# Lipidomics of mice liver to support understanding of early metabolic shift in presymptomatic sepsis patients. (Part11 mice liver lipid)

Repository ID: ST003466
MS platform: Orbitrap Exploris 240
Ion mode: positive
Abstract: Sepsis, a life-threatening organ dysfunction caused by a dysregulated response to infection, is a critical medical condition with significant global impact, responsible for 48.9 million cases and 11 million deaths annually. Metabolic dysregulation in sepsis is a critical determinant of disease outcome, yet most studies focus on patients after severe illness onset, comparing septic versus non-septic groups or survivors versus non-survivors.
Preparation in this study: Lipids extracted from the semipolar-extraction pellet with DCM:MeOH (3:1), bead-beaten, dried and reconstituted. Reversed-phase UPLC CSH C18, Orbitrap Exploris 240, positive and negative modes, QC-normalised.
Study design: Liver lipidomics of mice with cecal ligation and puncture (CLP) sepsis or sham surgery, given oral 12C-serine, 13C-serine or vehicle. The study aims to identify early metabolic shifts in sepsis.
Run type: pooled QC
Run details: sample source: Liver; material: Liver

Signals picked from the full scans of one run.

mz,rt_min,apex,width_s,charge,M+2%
1395.398,14.45,2.8e6,4,-,-
1372.600,14.45,2.7e6,4,-,-
1370.100,14.45,2.5e6,3,2,-
359.028,14.45,2.4e6,4,1,-
1409.409,14.45,2.2e6,4,-,-
299.062,14.45,2.1e6,3,-,-
285.010,14.45,1.7e6,3,-,-
1353.359,14.45,1.6e6,3,1,-
1127.391,14.45,1.2e6,4,1,45
1370.725,14.45,9.4e5,3,-,-
1098.357,14.45,9.4e5,3,1,71
1382.394,14.45,9.3e5,3,1,96
371.101,14.45,9.2e5,5,-,-
342.103,14.45,7.9e5,4,-,-
342.720,14.45,7.3e5,3,-,-
342.603,14.45,6.9e5,4,2,-
429.089,14.45,6.6e5,3,-,-
342.589,14.45,6.4e5,3,-,-
1102.212,14.45,5.9e5,8,-,-
519.139,14.45,5.6e5,2,-,-
342.089,14.45,5.5e5,4,-,-
308.026,14.45,5.5e5,4,-,-
343.089,14.45,4.7e5,3,-,-
952.285,14.45,4.5e5,5,-,-
850.251,14.45,4.2e5,24,-,-
424.364,14.45,4.0e5,10,-,-
438.379,14.45,4.0e5,19,-,-
452.395,14.45,3.9e5,18,-,-
628.195,14.45,3.6e5,33,-,-
203.086,14.46,1.9e6,4,-,-
342.852,14.46,5.2e5,5,-,-
228.105,14.46,4.6e5,13,-,-
304.300,14.46,4.6e5,39,-,-
1470.464,14.46,4.3e5,4,-,-
1100.214,14.47,4.8e5,3,-,-
829.715,14.47,3.9e5,10,-,-
1473.338,14.48,1.4e6,36,1,109
1101.214,14.48,5.6e5,9,-,-
482.405,14.48,5.0e5,404,-,-
1423.270,14.48,4.6e5,4,-,-
1103.211,14.48,3.7e5,4,-,-
1041.246,14.51,7.6e5,4,1,52
1040.246,14.52,6.0e5,3,-,-
1351.431,14.52,5.5e5,5,-,-
1429.350,14.52,4.9e5,5,-,-
1350.429,14.52,3.9e5,4,-,-
1353.431,14.52,3.6e5,3,-,-
592.676,14.53,1.9e6,5,1,-
1234.363,14.53,1.4e6,3,1,-
1296.286,14.53,9.4e5,8,-,-
1309.305,14.53,9.1e5,8,-,-
1311.304,14.53,7.1e5,20,-,-
1431.346,14.53,4.4e5,9,1,-
1288.190,14.53,3.7e5,3,1,90
1262.391,14.54,9.5e5,3,1,-
962.322,14.55,1.4e6,4,1,64
1322.322,14.56,5.2e6,18,1,-
1358.312,14.56,3.4e6,20,1,49
650.645,14.56,2.2e6,4,1,-
672.627,14.56,1.3e6,3,1,-
524.459,14.56,1.1e6,4,1,-
844.278,14.57,8.2e5,3,1,83
1295.286,14.57,8.1e5,9,-,-
1297.284,14.57,7.3e5,9,1,-
685.436,14.57,5.0e5,10,-,-
570.458,14.57,4.4e5,42,-,-
1230.414,14.58,3.0e6,3,1,95
1328.321,14.58,9.9e5,14,-,-
359.029,14.58,8.4e5,4,-,-
624.629,14.58,6.3e5,4,-,-
227.451,14.58,5.4e5,6,-,-
1175.351,14.58,5.1e5,3,-,-
297.348,14.58,4.5e5,3,-,-
297.598,14.58,4.3e5,4,-,-
1250.234,14.58,3.7e5,11,-,-
203.086,14.59,1.4e6,5,-,-
1113.285,14.59,1.2e6,3,1,40
1215.386,14.59,1.1e6,3,-,-
1229.399,14.59,1.0e6,5,-,-
268.979,14.59,5.6e5,4,-,-
777.235,14.59,4.6e5,9,-,-
1354.334,14.60,1.4e6,4,1,-
832.278,14.60,1.1e6,4,1,65
1111.291,14.60,1.0e6,4,1,-
1235.328,14.60,9.4e5,3,1,-
1476.342,14.60,7.8e5,36,-,-
647.458,14.60,3.9e5,31,-,-
1262.370,14.61,4.1e6,5,1,96
1356.322,14.61,2.7e6,8,1,-
1260.377,14.61,1.9e6,4,1,-
1130.330,14.61,1.1e6,3,1,92
1234.329,14.61,5.7e5,3,-,-
1247.342,14.61,4.8e5,5,1,-
569.433,14.61,3.7e5,10,-,-
662.646,14.63,3.8e5,3,-,-
1084.346,14.64,9.6e5,3,1,81
1381.420,14.64,5.6e5,6,-,-
708.512,14.64,4.1e5,20,1,-
658.611,14.65,2.9e6,4,1,14
674.585,14.65,4.6e5,3,-,-
